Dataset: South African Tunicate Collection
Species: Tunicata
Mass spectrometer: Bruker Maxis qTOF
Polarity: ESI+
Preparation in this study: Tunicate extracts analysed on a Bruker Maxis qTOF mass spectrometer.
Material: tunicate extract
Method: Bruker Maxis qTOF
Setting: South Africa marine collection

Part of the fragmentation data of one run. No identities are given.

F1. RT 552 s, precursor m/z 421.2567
125.0604/3,
127.1069/4,
153.0541/8,
171.1376/5,
172.1403/3,
211.1232/3,
237.2204/3,
305.1715/3,
419.2071/3,
421.2570/100

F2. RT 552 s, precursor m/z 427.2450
121.1021/7,
197.2272/28,
198.2255/8,
255.1349/7,
285.1871/6,
301.1393/6,
370.2049/7,
411.3156/9,
425.2897/100,
427.2472/42

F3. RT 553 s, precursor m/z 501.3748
125.0967/12,
146.1135/7,
157.0919/7,
251.2375/85,
252.2415/28,
263.2326/10,
273.2132/9,
313.1661/11,
404.3323/8,
501.3743/100

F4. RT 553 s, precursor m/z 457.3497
111.1223/5,
127.1485/6,
139.0515/6,
184.0689/5,
197.2255/4,
245.2483/6,
252.2365/6,
415.2966/4,
455.3192/7,
457.3531/100

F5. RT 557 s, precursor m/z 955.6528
184.0720/8,
352.1918/6,
399.3168/7,
535.3231/4,
553.2850/4,
827.4186/6,
951.7219/6,
952.6962/8,
955.6523/100

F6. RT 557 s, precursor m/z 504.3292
135.0908/5,
251.2385/100,
252.2403/43,
253.2437/12,
254.2111/6,
273.2196/8,
501.3762/9,
502.3130/5,
502.3981/7,
504.3271/29

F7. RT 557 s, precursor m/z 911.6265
110.1075/8,
184.0796/7,
185.1363/10,
282.2791/8,
505.3264/6,
510.3242/6,
553.2590/6,
652.6135/12,
907.6661/6,
911.6292/100

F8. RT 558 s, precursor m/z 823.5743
119.0904/5,
168.0769/7,
184.0751/100,
185.0764/7,
311.2937/7,
421.2530/5,
819.6359/5,
820.6589/6,
821.6715/29,
823.5730/74

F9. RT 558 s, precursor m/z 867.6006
61.0097/9,
152.0566/6,
184.0771/17,
247.2862/8,
421.2627/5,
465.3589/5,
554.2631/7,
864.6172/5,
865.4312/9,
867.6017/100

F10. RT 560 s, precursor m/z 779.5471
125.0009/11,
184.0727/56,
333.1698/9,
340.2761/7,
504.3344/8,
591.5687/10,
593.4805/7,
637.5269/7,
775.5613/7,
779.5482/100

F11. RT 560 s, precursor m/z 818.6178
133.0871/9,
168.0755/10,
184.0732/100,
185.0811/9,
300.2888/7,
445.1807/6,
509.3454/7,
659.4351/7,
815.6215/8,
818.6210/34

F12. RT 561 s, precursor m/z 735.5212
181.0502/7,
184.0734/40,
271.0815/7,
333.1730/9,
337.0907/7,
418.2860/7,
423.2063/9,
732.5867/7,
733.5833/9,
735.5231/100

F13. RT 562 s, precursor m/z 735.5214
184.0733/31,
185.0762/4,
337.1036/7,
453.3348/3,
457.3053/4,
731.5657/4,
732.5640/4,
733.4202/4,
733.5715/4,
735.5224/100

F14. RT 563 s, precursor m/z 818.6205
168.0784/17,
184.0742/100,
185.0765/8,
345.2209/8,
504.3235/9,
607.3371/7,
632.5504/8,
634.5778/10,
815.6244/8,
818.6193/38

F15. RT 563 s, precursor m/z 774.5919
125.0023/11,
133.0871/19,
184.0742/100,
185.0755/12,
337.1191/13,
523.4587/10,
589.5553/10,
591.5864/9,
772.6154/9,
774.5969/41

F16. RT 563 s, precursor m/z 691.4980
184.0745/10,
281.9649/6,
337.1043/9,
418.2994/9,
547.8406/6,
549.4883/15,
549.8813/6,
550.5101/7,
689.4348/6,
691.4952/100

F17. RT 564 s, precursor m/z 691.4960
184.0733/6,
297.2340/4,
337.1041/4,
376.3249/4,
391.3344/4,
437.1812/3,
549.4906/11,
688.5469/4,
689.4149/4,
691.4948/100

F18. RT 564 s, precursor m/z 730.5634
124.9978/12,
133.0861/17,
184.0733/100,
333.1617/11,
377.2255/10,
418.2929/26,
713.5324/15,
728.4212/10,
728.5214/10,
730.5641/40

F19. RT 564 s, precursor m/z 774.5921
184.0743/93,
185.0736/12,
327.3302/15,
591.5782/14,
757.5980/16,
758.5666/18,
758.6528/17,
771.4754/15,
772.6053/15,
774.5941/100

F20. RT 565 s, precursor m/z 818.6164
168.0745/17,
184.0742/100,
348.3354/6,
504.3296/14,
638.6244/11,
656.6126/7,
785.2802/6,
816.5204/7,
816.6326/6,
818.6110/11

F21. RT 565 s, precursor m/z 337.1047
138.1008/6,
149.0277/11,
187.0815/5,
192.0348/5,
293.1762/7,
296.1483/6,
335.1858/9,
335.2181/6,
335.2521/6,
337.1060/100

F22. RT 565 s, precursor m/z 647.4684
121.0114/3,
133.1023/3,
143.0715/4,
202.1891/4,
325.2648/4,
333.1657/9,
337.1068/13,
338.1149/7,
645.4247/6,
647.4693/100

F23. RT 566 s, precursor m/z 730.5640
133.0856/14,
184.0742/100,
185.0752/12,
251.2368/9,
268.9216/8,
337.1029/19,
418.2893/9,
713.5410/11,
728.5122/15,
730.5638/64

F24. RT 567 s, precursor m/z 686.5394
184.0700/16,
300.1112/15,
333.1670/15,
337.1019/15,
459.2747/26,
549.4838/14,
607.4323/20,
669.5096/49,
683.4418/14,
686.5470/100

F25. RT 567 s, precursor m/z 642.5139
133.0912/31,
333.1666/35,
335.1796/20,
337.1058/23,
369.3021/20,
515.8719/18,
625.4885/65,
626.4883/36,
640.5094/19,
642.5123/100

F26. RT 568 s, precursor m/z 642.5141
133.0887/33,
137.0116/24,
299.3032/24,
332.2279/21,
333.1642/44,
337.1040/43,
343.3218/26,
606.8867/22,
625.4915/34,
642.5113/100

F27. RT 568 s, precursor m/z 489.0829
149.0231/100,
150.0242/16,
151.0734/11,
172.9544/17,
237.2179/12,
251.2403/17,
299.1254/12,
417.0216/29,
487.3750/13,
489.0819/44

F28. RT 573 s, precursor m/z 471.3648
119.0838/7,
144.0771/11,
194.0535/7,
218.1916/6,
237.2214/6,
356.7710/6,
394.2893/6,
469.2886/7,
469.3413/7,
471.3664/100

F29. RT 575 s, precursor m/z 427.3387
103.0759/3,
149.0877/4,
151.9694/4,
184.0738/4,
207.2113/4,
222.1129/7,
303.2333/4,
425.2943/5,
425.3397/4,
427.3408/100

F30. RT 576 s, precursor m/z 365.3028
97.0768/4,
184.0805/5,
307.2891/4,
333.2798/6,
345.3293/5,
363.1271/4,
363.2412/5,
363.2950/7,
363.3116/11,
365.3044/100

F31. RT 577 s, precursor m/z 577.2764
144.0764/6,
184.0716/11,
245.0775/9,
303.2267/6,
317.2526/10,
333.1606/7,
373.1991/12,
404.3438/8,
497.3671/9,
577.2763/100

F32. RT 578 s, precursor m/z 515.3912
239.2357/17,
257.2485/6,
273.2641/6,
274.2249/5,
287.2320/6,
288.2309/6,
425.2924/5,
447.6862/5,
513.8644/5,
515.3927/100

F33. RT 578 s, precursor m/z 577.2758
184.0716/11,
311.2399/10,
317.2274/9,
330.2593/9,
373.1972/11,
521.2064/11,
566.8281/8,
574.4833/10,
575.4003/15,
577.2779/100

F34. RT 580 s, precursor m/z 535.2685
282.2802/6,
434.2103/6,
435.2546/9,
447.2184/7,
500.2230/9,
507.2740/16,
515.2457/14,
516.2405/6,
533.2532/35,
535.2706/100

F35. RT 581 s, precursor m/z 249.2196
95.0861/15,
107.0846/20,
125.0978/11,
151.1468/18,
193.1984/10,
234.1319/12,
247.2066/22,
249.2219/100

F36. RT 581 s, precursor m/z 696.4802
173.0155/6,
184.0740/14,
272.1851/12,
337.0949/6,
382.2865/5,
425.4766/6,
511.4734/100,
512.4723/24,
693.4901/6,
696.4789/30

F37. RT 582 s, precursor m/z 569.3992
105.0683/8,
184.0752/12,
304.1073/8,
340.2105/7,
341.1490/8,
371.2846/9,
407.3196/6,
478.6742/8,
567.4697/6,
569.4028/100

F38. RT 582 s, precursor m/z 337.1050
161.1381/6,
196.1158/6,
227.2404/5,
303.2991/4,
319.3014/5,
335.1222/7,
335.1801/11,
335.2329/5,
335.2852/9,
337.1060/100

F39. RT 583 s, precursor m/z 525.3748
150.0669/8,
184.0757/14,
229.1964/6,
287.1986/6,
297.2204/7,
299.2256/7,
302.2497/6,
316.1544/6,
522.4966/6,
525.3761/100

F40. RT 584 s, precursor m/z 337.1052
110.1055/5,
195.1674/5,
272.1111/5,
279.2791/4,
293.1726/7,
299.2388/4,
318.9439/5,
335.1833/17,
335.2953/5,
337.1063/100

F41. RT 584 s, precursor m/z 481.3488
159.0759/5,
253.2495/8,
265.2530/6,
313.8780/7,
437.3091/5,
478.3065/5,
479.2736/7,
479.3060/9,
479.3475/7,
481.3489/100

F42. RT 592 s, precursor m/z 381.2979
157.1008/11,
181.1046/5,
184.0711/6,
195.1172/6,
196.1292/5,
209.1323/8,
223.1480/5,
363.3047/15,
364.3110/10,
381.2982/100

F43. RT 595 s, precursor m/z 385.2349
105.0683/6,
109.1040/6,
125.0124/6,
209.1301/6,
211.1375/6,
212.1500/7,
364.3097/9,
364.7871/6,
367.3347/7,
385.2332/100

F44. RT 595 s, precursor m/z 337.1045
195.0729/6,
197.8745/6,
249.1465/6,
279.2629/5,
293.1769/13,
334.3125/6,
335.1832/8,
335.2206/5,
337.1052/100

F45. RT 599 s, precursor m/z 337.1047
135.0538/6,
148.1108/6,
185.1418/7,
293.1700/7,
294.1743/9,
321.2837/8,
335.1783/9,
335.2173/6,
335.2869/9,
337.1053/100

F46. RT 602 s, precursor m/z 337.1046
119.0818/6,
126.0989/6,
149.1340/8,
196.1829/6,
297.1832/6,
320.3007/12,
320.7402/6,
335.1776/7,
335.2146/7,
337.1046/100

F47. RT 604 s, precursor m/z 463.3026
149.1339/7,
194.0446/14,
229.1153/8,
241.2500/7,
325.2722/8,
369.9293/8,
445.3145/6,
460.2928/5,
461.3313/7,
463.3025/100

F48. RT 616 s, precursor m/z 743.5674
90.9675/6,
184.0740/100,
185.0788/15,
337.1873/7,
379.2107/6,
469.3412/7,
477.3272/6,
685.4725/8,
741.6155/9,
743.5663/39

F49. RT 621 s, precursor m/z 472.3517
125.0590/21,
135.0447/11,
153.0548/89,
154.0567/14,
171.0661/100,
172.0697/26,
283.1933/23,
325.2151/7,
395.3196/12,
470.3308/7

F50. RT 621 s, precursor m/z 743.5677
124.9991/15,
184.0746/100,
185.0788/13,
295.1639/9,
477.3181/20,
479.3187/9,
725.5486/10,
741.5253/9,
741.5891/9,
743.5711/55

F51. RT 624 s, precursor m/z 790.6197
104.1078/8,
184.0740/100,
185.0768/6,
325.2758/4,
413.2593/6,
414.2589/5,
477.3152/4,
508.3531/4,
610.5356/4,
790.6130/18

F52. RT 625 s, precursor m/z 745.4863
124.9996/7,
184.0741/100,
282.1472/10,
300.1613/12,
318.1700/19,
429.2471/8,
624.4230/9,
684.4454/19,
743.5704/16,
745.4845/32

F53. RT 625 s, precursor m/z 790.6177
104.1084/5,
124.9974/6,
184.0744/100,
185.0785/5,
337.1063/11,
474.3537/5,
609.5276/6,
787.6387/5,
788.5774/4,
790.6144/24

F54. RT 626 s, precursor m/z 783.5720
184.0747/32,
301.1425/12,
391.2831/63,
392.2856/23,
393.2975/87,
394.3011/12,
413.2676/100,
414.2713/36,
780.5491/7,
781.5546/6

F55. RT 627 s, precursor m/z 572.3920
202.1244/11,
220.1353/6,
230.1192/7,
248.1306/13,
266.1393/8,
400.2509/7,
460.2683/6,
461.2635/5,
512.3763/9,
572.3926/100

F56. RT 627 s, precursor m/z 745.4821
184.0744/100,
185.0827/16,
272.1666/18,
273.1481/12,
336.1767/11,
379.2227/17,
413.2674/14,
572.3162/15,
743.5717/32,
745.4880/53

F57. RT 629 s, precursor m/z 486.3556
125.1335/4,
129.9851/6,
167.0689/3,
262.1039/11,
266.1399/8,
374.2321/4,
391.2735/4,
467.3591/2,
486.3566/100

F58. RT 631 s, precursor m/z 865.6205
183.9017/8,
184.0724/22,
248.1312/11,
262.1970/8,
302.2061/8,
450.0114/8,
572.3894/11,
617.2091/8,
863.5630/8,
865.6214/100

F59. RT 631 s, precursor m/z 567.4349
175.1121/26,
202.1221/56,
220.1332/38,
248.1294/76,
249.1301/29,
266.1400/100,
267.1405/28,
378.2626/37,
379.2686/20,
400.2542/19

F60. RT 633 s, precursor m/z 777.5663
168.0813/4,
184.0732/100,
268.2273/4,
331.7239/5,
486.3658/9,
487.3557/10,
774.6003/5,
775.5118/6,
775.5987/5,
777.5656/63

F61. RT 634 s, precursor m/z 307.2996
177.1255/5,
209.1854/6,
249.2491/4,
304.3025/5,
305.1508/4,
305.1683/6,
305.2110/7,
305.2830/6,
305.3051/14,
307.3006/100

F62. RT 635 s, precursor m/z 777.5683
184.0745/100,
295.1188/4,
413.2632/4,
524.2800/4,
591.5714/5,
593.4568/4,
774.5802/8,
775.4246/4,
775.6149/6,
777.5684/49

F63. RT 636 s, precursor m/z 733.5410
181.0528/9,
184.0727/51,
253.0723/13,
343.2025/7,
365.1437/8,
427.2869/8,
558.4952/8,
676.4633/8,
731.4953/8,
733.5399/100

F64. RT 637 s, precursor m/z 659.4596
223.1456/13,
224.1214/6,
269.1490/9,
270.1544/7,
307.2014/7,
333.1432/15,
417.2726/6,
443.3166/9,
599.4395/11,
659.4573/100

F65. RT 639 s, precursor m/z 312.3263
111.0418/6,
181.1210/8,
209.1184/12,
237.1132/16,
251.2401/6,
255.1218/13,
293.1689/6,
310.2744/5,
312.3268/100

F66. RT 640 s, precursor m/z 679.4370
193.0871/13,
221.0806/28,
233.0815/27,
239.0923/23,
279.0840/13,
338.3451/19,
508.2980/13,
677.4244/100,
677.4909/70,
679.4360/69

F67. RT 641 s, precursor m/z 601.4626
199.0962/7,
214.1566/8,
218.0420/7,
311.2603/7,
322.1660/6,
465.3578/7,
481.0748/7,
591.8655/7,
599.5056/10,
601.4628/100

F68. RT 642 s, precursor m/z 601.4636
108.0864/5,
165.0368/6,
186.1227/5,
214.1566/5,
409.7811/5,
584.9438/5,
585.5789/6,
598.4992/7,
599.4157/6,
601.4650/100

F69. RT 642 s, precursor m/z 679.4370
184.0753/16,
193.0883/15,
221.0803/14,
237.0729/21,
238.1206/12,
239.0923/39,
279.0925/15,
677.4242/59,
677.4933/100,
679.4388/72

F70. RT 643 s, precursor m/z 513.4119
133.0889/4,
142.9383/3,
193.1333/5,
510.5105/5,
510.8512/4,
511.3507/9,
511.3871/5,
513.4133/100

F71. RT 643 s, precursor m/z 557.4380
270.2746/8,
283.2607/7,
300.2892/7,
311.2947/12,
400.3189/7,
404.7720/6,
554.5490/32,
555.3878/10,
555.5551/31,
557.4406/100

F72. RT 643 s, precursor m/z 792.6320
104.1078/18,
124.9979/4,
132.1017/5,
168.0784/4,
184.0741/100,
185.0767/5,
776.5681/5,
790.5952/8,
790.6163/6,
792.6321/37

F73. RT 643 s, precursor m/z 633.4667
115.1112/5,
142.0558/11,
316.1815/6,
333.1671/6,
614.5978/4,
630.4227/5,
630.5831/4,
631.3920/13,
631.4368/6,
633.4677/100

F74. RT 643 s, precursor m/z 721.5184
184.0726/37,
272.2597/8,
361.2734/10,
528.4803/7,
546.4853/10,
547.3246/7,
708.5457/16,
718.5977/8,
719.4770/12,
721.5217/100

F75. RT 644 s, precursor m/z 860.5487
184.0735/22,
415.1760/36,
471.2400/44,
527.3013/42,
581.2418/23,
693.3623/28,
694.3650/21,
749.4287/43,
858.5313/19,
860.5471/100

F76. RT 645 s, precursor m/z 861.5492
415.1740/94,
416.1762/40,
471.2375/86,
472.2424/38,
527.2993/100,
637.3007/40,
693.3627/73,
731.4144/53,
749.4297/48,
750.4289/32

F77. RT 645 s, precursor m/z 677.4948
168.0796/5,
221.0791/7,
237.0771/6,
239.0914/9,
295.1432/5,
361.2367/4,
365.1305/4,
674.4581/14,
675.4643/10,
677.4963/100

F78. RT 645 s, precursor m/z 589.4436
149.0584/9,
166.0937/8,
193.0463/11,
195.0674/11,
213.0780/23,
269.1460/8,
400.2714/11,
441.3142/9,
587.4195/10,
589.4449/100

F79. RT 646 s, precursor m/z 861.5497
415.1764/75,
416.1809/29,
471.2388/89,
472.2436/26,
527.3008/100,
528.3054/26,
637.3000/37,
693.3632/58,
749.4274/63,
750.4335/28

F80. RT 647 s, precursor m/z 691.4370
205.0863/12,
233.0815/7,
251.0924/32,
252.0962/8,
269.1028/7,
519.2946/8,
631.4181/6,
688.4810/10,
689.4948/8,
691.4402/100

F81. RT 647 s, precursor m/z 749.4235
163.1115/30,
184.0724/100,
253.0742/35,
471.2463/54,
528.3126/45,
581.2352/36,
607.4410/35,
620.3027/34,
746.4932/35,
747.6298/47

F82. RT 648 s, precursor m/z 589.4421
127.0357/6,
193.0498/5,
211.0637/4,
213.0747/8,
367.1357/5,
399.2763/4,
479.2578/5,
480.2608/6,
533.3823/6,
589.4435/100

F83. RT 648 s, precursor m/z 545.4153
101.8580/5,
142.0611/8,
155.0688/4,
278.2469/7,
419.2751/9,
486.8193/5,
538.8989/5,
543.3941/8,
543.4413/4,
545.4175/100

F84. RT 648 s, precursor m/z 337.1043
109.1034/7,
168.1351/9,
170.1541/5,
284.2921/4,
293.1729/9,
303.3150/10,
334.3121/13,
335.1760/14,
335.3166/11,
337.1057/100

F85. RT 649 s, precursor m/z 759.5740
184.0741/5,
361.2711/4,
535.3282/6,
536.3354/5,
623.5027/4,
647.4503/24,
648.4536/8,
756.5679/11,
757.5446/4,
759.5751/100

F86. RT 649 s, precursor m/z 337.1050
152.1140/7,
186.0900/8,
197.1170/7,
293.1720/7,
303.3043/7,
318.9046/8,
321.3205/6,
334.3090/15,
335.3091/10,
337.1059/100

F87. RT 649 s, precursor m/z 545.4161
142.0585/3,
227.1986/5,
294.1410/3,
334.1750/3,
419.2704/19,
488.2811/4,
543.3715/8,
543.4799/3,
543.5555/3,
545.4167/100

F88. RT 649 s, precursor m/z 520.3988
163.1093/9,
191.1044/16,
209.1223/9,
232.1356/12,
250.1451/46,
251.1464/9,
271.1533/14,
397.2949/12,
517.3744/10,
520.3991/100

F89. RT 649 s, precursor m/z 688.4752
205.0869/23,
223.0948/13,
233.0808/40,
251.0927/100,
252.0963/18,
269.1020/38,
519.2973/24,
631.4190/28,
686.4593/19,
688.4741/74

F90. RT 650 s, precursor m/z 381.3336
131.0838/5,
155.0893/7,
184.0745/9,
196.1244/8,
243.1722/9,
255.2115/4,
339.7669/6,
379.3239/5,
381.3343/100

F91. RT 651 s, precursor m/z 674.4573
161.1358/15,
199.0899/20,
221.1336/15,
293.1703/20,
294.1380/19,
335.2172/19,
477.3352/18,
631.9264/17,
672.5359/42,
674.4631/100

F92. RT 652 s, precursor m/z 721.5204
184.0743/45,
361.2838/6,
534.2719/8,
589.3423/8,
685.4236/10,
718.4370/6,
719.4714/39,
719.5781/11,
719.9930/7,
721.5225/100

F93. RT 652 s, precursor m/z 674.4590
135.1210/18,
162.1043/17,
210.0757/20,
237.1079/21,
250.1436/36,
293.1711/19,
316.2046/19,
335.2180/19,
672.5388/37,
674.4602/100

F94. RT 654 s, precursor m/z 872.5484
184.0728/11,
344.1875/10,
345.1888/9,
373.1830/12,
390.1898/11,
700.3957/9,
752.5001/8,
812.5334/11,
813.5424/10,
872.5493/100

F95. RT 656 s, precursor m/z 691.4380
205.0856/22,
233.0813/32,
251.0922/56,
516.3342/12,
576.3490/14,
628.4537/14,
631.4209/11,
688.4748/70,
689.4801/47,
691.4398/100

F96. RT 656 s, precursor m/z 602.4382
161.0609/32,
179.0708/35,
189.0557/21,
207.0662/41,
225.0769/100,
321.1301/21,
433.2578/30,
545.3809/29,
600.4213/18,
602.4398/66

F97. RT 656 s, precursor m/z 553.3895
142.9386/6,
250.2567/7,
270.2781/5,
282.2762/10,
311.2955/6,
550.3903/6,
550.6280/5,
551.3536/9,
551.6350/6,
553.3908/100

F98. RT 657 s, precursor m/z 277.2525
120.0800/7,
149.0271/14,
149.0957/7,
177.1257/9,
205.1894/8,
254.0610/6,
256.0734/6,
260.1272/7,
275.2354/6,
277.2544/100

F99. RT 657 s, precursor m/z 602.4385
161.0610/21,
179.0710/17,
207.0662/38,
225.0763/100,
433.2549/31,
490.3143/19,
493.2734/18,
545.3809/30,
600.4204/23,
602.4396/63

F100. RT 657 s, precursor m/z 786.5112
184.0730/18,
300.1614/12,
318.1721/12,
346.1635/25,
347.1686/8,
614.3677/8,
667.4662/7,
726.4893/14,
727.4998/12,
786.5120/100
